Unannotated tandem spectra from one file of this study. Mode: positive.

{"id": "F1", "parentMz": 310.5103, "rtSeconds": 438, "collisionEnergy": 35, "mz": [217.0819,245.0768,278.8242,284.8283,285.1635,286.6848,287.1861,292.8276,298.8312,299.1653], "height": [69,100,14,43,17,60,17,9,97,43]}

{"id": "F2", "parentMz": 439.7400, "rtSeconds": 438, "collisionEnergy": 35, "mz": [130.0500,147.0764,260.1603,365.6793,366.7047,408.2235,422.2225,430.7345,431.2279,431.7282], "height": [33,100,37,40,20,39,37,37,75,28]}

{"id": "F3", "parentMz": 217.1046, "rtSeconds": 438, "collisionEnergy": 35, "mz": [84.9596,126.0912,171.0328,172.0392,174.0210,176.9717,189.0433,198.1123,199.0276,207.0539], "height": [71,46,31,34,31,49,47,100,79,39]}

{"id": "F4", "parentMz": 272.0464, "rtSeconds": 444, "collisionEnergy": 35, "mz": [117.0422,196.9991,230.8896,235.2056,248.9006,249.8707,253.1949,253.2164,272.0467], "height": [18,100,32,6,47,8,10,18,8]}

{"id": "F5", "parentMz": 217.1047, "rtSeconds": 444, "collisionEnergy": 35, "mz": [126.0914,155.0702,170.1175,188.0740,198.0584,198.1125,199.0617,199.1154,200.0916,200.1281], "height": [29,13,32,28,83,100,19,13,21,53]}

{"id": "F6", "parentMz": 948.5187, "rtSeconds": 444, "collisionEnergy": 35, "mz": [918.5024,919.0020,922.9839,931.0010,931.4949,931.9944,932.4947,939.5133,940.0061,940.5065], "height": [27,27,17,33,100,84,31,17,79,55]}

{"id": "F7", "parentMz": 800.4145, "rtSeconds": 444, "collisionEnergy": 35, "mz": [368.1564,481.2401,550.2617,568.2722,570.3241,633.2985,651.3090,669.3196,764.3930,782.4036], "height": [72,100,26,75,71,36,74,76,74,48]}

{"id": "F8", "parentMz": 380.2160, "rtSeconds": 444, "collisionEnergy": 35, "mz": [197.1284,225.1234,259.1527,260.1969,348.2079,353.1818,354.1850,362.2054,362.6976,363.1985], "height": [18,25,23,71,25,100,17,51,45,19]}

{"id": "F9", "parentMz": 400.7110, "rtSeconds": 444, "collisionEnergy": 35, "mz": [132.1019,233.1496,326.1583,368.7030,373.6953,377.7083,378.2098,382.7005,383.2015,383.7027], "height": [17,19,7,8,14,30,12,100,42,9]}

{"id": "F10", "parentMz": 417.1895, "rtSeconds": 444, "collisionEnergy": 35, "mz": [185.0557,203.0663,231.0611,398.8579,402.1837,402.4347,408.1841,408.4326,408.6839,408.9325], "height": [50,25,58,26,26,23,69,100,48,29]}

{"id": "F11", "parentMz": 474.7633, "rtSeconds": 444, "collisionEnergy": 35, "mz": [371.6850,446.2524,446.5031,446.7537,457.2700,459.2511,459.5016,466.0037,466.2537,466.5027], "height": [37,70,72,38,75,67,64,76,100,53]}

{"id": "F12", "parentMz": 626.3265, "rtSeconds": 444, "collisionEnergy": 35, "mz": [528.9570,529.2915,576.6239,576.9581,577.2925,582.6278,582.9617,614.3186,614.6524,614.9862], "height": [32,24,47,41,19,23,23,98,100,56]}

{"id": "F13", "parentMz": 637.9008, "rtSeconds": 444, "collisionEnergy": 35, "mz": [215.1391,306.2023,502.3234,512.3066,543.8424,555.3505,593.3869,594.3902,628.8948,629.3942], "height": [28,40,61,16,18,16,100,23,53,47]}

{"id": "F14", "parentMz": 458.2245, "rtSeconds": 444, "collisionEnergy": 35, "mz": [148.0605,217.0818,235.0924,384.6977,431.2088,440.2135,440.7151,441.3207,449.2190,449.7204], "height": [33,15,100,9,10,46,25,8,77,24]}

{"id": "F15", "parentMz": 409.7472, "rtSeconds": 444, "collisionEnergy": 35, "mz": [154.0862,172.0968,215.1390,328.2047,391.7364,400.7418,401.1809,401.2431,401.7450], "height": [14,33,9,9,7,100,8,32,6]}

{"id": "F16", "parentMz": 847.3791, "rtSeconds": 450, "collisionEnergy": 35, "mz": [481.1670,499.1779,594.2511,595.2350,612.2618,613.2455,630.2722,740.3202,741.3047,758.3306], "height": [32,29,66,28,40,42,84,25,43,100]}

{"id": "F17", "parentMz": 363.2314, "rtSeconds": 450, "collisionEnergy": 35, "mz": [154.0862,171.1128,172.0968,269.1733,290.6941,291.1961,299.2076,354.2260,354.7274,355.2297], "height": [5,11,6,12,23,7,5,100,33,5]}

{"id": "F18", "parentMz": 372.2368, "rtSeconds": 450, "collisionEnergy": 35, "mz": [171.1128,172.0968,278.1787,299.6995,300.2013,308.2130,341.7102,363.2316,363.7324,364.2338], "height": [6,5,16,22,7,4,7,100,34,5]}

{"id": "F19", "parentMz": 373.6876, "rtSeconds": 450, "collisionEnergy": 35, "mz": [118.0862,192.1130,193.1210,202.1338,229.1181,272.1351,350.6845,351.1857,364.6820,365.1834], "height": [26,17,25,24,20,24,41,15,100,27]}

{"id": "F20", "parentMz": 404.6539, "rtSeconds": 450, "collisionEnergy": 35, "mz": [166.0532,295.1109,329.1163,361.1454,372.6548,373.1562,383.1387,386.1380,387.1382,396.1418], "height": [100,12,27,29,51,20,21,27,18,93]}

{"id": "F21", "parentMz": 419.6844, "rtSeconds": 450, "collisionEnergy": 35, "mz": [341.1291,363.1423,388.6659,397.6712,398.1723,398.6733,410.6790], "height": [29,44,5,100,33,6,8]}

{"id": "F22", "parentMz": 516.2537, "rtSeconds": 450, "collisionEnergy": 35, "mz": [204.1342,244.0927,317.2182,358.1355,429.2090,446.2606,457.2038,478.7375,498.7350,499.2340], "height": [57,89,41,41,30,46,100,35,77,53]}

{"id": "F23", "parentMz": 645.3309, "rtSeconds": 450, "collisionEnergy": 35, "mz": [625.3205,625.6529,629.6526,629.9864,633.6521,633.9842,634.3164,635.3265,635.6604,635.9945], "height": [25,24,30,25,37,39,26,100,96,45]}

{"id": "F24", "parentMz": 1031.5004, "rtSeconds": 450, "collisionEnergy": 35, "mz": [457.2041,697.2775,698.2623,715.2888,810.3625,811.3475,828.3724,899.4469,916.4722,1014.4738], "height": [31,33,47,69,68,74,100,40,73,40]}

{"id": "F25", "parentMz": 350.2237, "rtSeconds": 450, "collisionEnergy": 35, "mz": [171.1128,172.0969,189.1234,278.1888,286.2000,332.7043,341.2181,341.7205,342.2164], "height": [9,4,4,11,5,4,100,27,4]}

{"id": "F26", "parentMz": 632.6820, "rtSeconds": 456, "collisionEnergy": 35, "mz": [575.6601,575.9943,594.6673,595.0015,613.3600,613.8610,621.0029,621.3340,621.6669,622.0004], "height": [29,28,41,38,47,30,60,100,71,29]}

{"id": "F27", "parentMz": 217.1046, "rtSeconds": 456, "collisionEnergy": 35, "mz": [147.1167,155.0701,161.1325,176.9718,193.8808,194.9407,194.9825,198.1127,198.9021,199.9879], "height": [6,10,7,100,6,9,14,6,6,12]}

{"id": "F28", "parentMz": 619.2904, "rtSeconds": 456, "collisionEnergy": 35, "mz": [249.1234,330.1811,594.2792,594.6136,594.9479,604.2754,604.7772,607.2827,607.6144,607.9479], "height": [59,75,91,100,49,93,48,55,68,47]}

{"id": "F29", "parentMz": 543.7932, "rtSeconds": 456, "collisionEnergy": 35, "mz": [242.1498,260.1603,371.2289,414.2162,469.7327,478.2454,478.7466,500.2709,534.7874,535.2817], "height": [18,22,16,23,18,100,49,15,16,21]}

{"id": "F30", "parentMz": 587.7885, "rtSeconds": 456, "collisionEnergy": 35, "mz": [218.1134,328.1612,346.1718,417.2088,444.2085,516.2771,517.2800,531.2404,543.2642,543.7656], "height": [27,28,27,100,42,90,20,29,46,24]}

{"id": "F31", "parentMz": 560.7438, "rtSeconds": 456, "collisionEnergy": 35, "mz": [182.0809,269.1128,343.1249,484.2399,490.1930,508.2037,542.7323,543.2340,551.7380,552.2397], "height": [12,31,16,25,13,15,51,28,100,38]}

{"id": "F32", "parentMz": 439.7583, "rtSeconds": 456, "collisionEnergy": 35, "mz": [173.0905,226.1536,301.1858,368.1920,398.2390,399.2424,402.2415,402.7432,421.1823,431.2451], "height": [89,39,8,21,100,16,31,13,13,14]}

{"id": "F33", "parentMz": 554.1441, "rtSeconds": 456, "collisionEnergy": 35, "mz": [184.0968,196.0426,214.0532,215.0566,341.0977], "height": [18,30,100,6,10]}

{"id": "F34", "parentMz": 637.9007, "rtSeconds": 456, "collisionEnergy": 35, "mz": [263.1599,385.2445,476.3077,506.8236,507.3252,552.3554,552.8565,628.4035,628.8944,629.3978], "height": [16,57,70,54,25,100,47,22,16,16]}

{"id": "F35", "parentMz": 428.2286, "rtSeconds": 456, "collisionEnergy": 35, "mz": [154.0862,197.1284,215.1390,306.2024,334.1698,342.6834,364.2048,364.7064,419.2241,419.7247], "height": [28,14,30,16,31,15,100,29,68,22]}

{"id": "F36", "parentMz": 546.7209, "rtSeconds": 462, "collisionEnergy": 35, "mz": [217.0814,440.2134,471.1959,480.2013,485.1939,494.1988,494.7001,495.1996,537.7149,538.2163], "height": [17,33,12,21,17,100,37,11,61,25]}

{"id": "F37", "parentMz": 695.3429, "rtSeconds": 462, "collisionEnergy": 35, "mz": [659.8240,660.3251,663.3433,663.8446,664.3467,686.3376,686.8381], "height": [8,4,100,60,16,7,4]}

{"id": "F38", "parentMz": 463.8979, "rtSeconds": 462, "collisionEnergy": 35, "mz": [201.1233,397.1921,397.8598,398.1939], "height": [7,100,21,6]}

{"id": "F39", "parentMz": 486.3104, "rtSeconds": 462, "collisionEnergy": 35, "mz": [171.1128,172.0968,328.7204,392.2525,392.7535,413.7736,414.2754,422.2870,477.3053,477.8067], "height": [23,13,15,30,12,26,10,12,100,42]}

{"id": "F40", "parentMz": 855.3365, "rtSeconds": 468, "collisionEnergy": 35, "mz": [366.1397,402.1871,403.1905,564.2396,657.2344], "height": [6,100,9,13,9]}

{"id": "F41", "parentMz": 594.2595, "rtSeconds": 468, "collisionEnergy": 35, "mz": [346.0877,350.1567,517.5746,517.9088,538.7232,552.7206,553.2216,555.9167,556.2509,578.2682], "height": [60,52,65,52,50,100,52,45,39,78]}

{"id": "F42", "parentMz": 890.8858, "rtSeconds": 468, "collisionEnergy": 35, "mz": [718.3437,775.8572,776.3591,813.3498,813.8498,822.3550,822.8563,833.3710,853.3310,873.3703], "height": [79,96,71,92,78,100,68,84,83,90]}

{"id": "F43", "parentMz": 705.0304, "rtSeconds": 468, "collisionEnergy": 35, "mz": [436.2548,453.2816,656.3657,664.0123,664.3448,664.6780,670.0160,670.3502,670.6842,688.2210], "height": [26,41,23,25,40,30,91,100,52,24]}

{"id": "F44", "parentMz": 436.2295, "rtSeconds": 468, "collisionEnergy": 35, "mz": [233.1495,361.6769,391.2841,409.2135,413.2266,418.2188,418.7201,419.2214,427.2239,427.7255], "height": [21,11,20,11,17,100,43,9,43,15]}

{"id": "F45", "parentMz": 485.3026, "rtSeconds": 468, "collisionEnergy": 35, "mz": [154.0863,171.1126,172.0969,342.2020,400.2503,412.7653,413.2666,476.2972,476.7980,477.2991], "height": [12,7,19,37,12,47,20,100,52,14]}

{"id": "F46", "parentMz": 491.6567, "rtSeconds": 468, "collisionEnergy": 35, "mz": [325.0981,358.0958,376.1233,390.1187,440.1437,445.1357,454.1414,455.1401,463.1461,474.1393], "height": [27,15,13,21,59,11,100,14,60,21]}

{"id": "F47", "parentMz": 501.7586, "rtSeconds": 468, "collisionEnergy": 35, "mz": [215.1389,243.1338,244.1373,314.1709,319.1246,399.2598,427.2550,448.1668,492.7528,493.2546], "height": [56,100,11,35,6,12,21,14,23,8]}

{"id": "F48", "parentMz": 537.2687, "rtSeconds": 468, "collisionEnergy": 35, "mz": [243.1339,462.7157,463.2100,471.7209,472.2221,480.7262,481.2274,514.2653,528.2631,528.7586], "height": [45,32,28,100,38,90,38,30,65,52]}

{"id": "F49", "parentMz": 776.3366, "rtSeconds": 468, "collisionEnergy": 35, "mz": [502.2252,589.2571,668.2991,731.8126,732.3124,751.3361,752.3389,758.3256,758.8197,759.3202], "height": [96,36,34,68,53,100,30,35,82,48]}

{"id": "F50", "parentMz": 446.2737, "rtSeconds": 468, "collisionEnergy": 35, "mz": [172.0967,263.1599,342.2021,400.2497,415.7469,433.2658,436.2701,437.2681,437.7693,438.2708], "height": [6,4,10,7,7,5,4,100,38,7]}

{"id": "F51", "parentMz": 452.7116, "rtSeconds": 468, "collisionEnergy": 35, "mz": [127.0859,155.0809,367.1607,375.6741,376.1756,424.2004,435.2950,439.1931,440.1961,443.7062], "height": [10,29,14,55,18,10,12,100,17,21]}

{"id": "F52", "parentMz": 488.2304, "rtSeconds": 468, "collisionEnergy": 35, "mz": [367.1607,411.1926,411.6948,443.7056,444.2072,459.7194,466.2293,467.2326,479.2247,479.7241], "height": [10,32,14,21,8,8,100,20,19,9]}

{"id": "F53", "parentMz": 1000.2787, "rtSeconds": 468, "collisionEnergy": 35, "mz": [667.1625,778.1947,796.2056,925.2482,964.2560,965.2462,966.3417,981.2700,982.2701,983.2577], "height": [40,18,22,31,33,23,16,41,100,30]}

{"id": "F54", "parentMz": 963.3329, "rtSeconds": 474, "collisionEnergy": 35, "mz": [611.2420,740.2845,741.2869,852.3015,869.3269,870.3293,926.3492,927.3341,944.3590,945.3614], "height": [15,100,28,26,85,28,16,43,61,23]}

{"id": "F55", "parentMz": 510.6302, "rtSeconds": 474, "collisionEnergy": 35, "mz": [344.0713,409.0936,453.1174,459.1168,464.1086,473.1139,482.1190,493.1137,501.1255,502.1220], "height": [7,13,6,11,6,64,12,23,7,100]}

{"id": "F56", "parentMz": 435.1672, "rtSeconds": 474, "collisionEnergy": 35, "mz": [373.1352,382.1720,418.1478,421.1695,421.6706,426.1617,426.6537,427.1551], "height": [5,14,19,21,6,32,100,21]}

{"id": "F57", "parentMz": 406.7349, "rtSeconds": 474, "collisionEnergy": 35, "mz": [209.0916,293.6868,294.1801,332.1816,374.7266,388.7241,389.2161,389.7174,397.7291,398.2306], "height": [4,17,17,8,4,13,17,6,100,27]}

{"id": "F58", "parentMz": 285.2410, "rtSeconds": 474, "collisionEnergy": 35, "mz": [100.1116,117.1382,209.1646,210.1487,213.1777,218.1699,227.1751,239.1488,276.2356,276.7265], "height": [48,14,52,17,32,6,100,8,17,17]}

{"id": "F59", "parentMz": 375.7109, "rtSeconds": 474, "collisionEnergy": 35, "mz": [240.1342,243.1339,296.1660,310.1634,310.6650,319.1687,325.0978,352.7079,366.7054,367.2071], "height": [35,89,39,100,31,80,28,73,82,30]}

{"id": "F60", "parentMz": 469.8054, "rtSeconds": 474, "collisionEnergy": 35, "mz": [171.1127,384.2602,439.2786,439.7803,460.8000,461.3013,461.8027], "height": [5,8,13,5,100,43,11]}
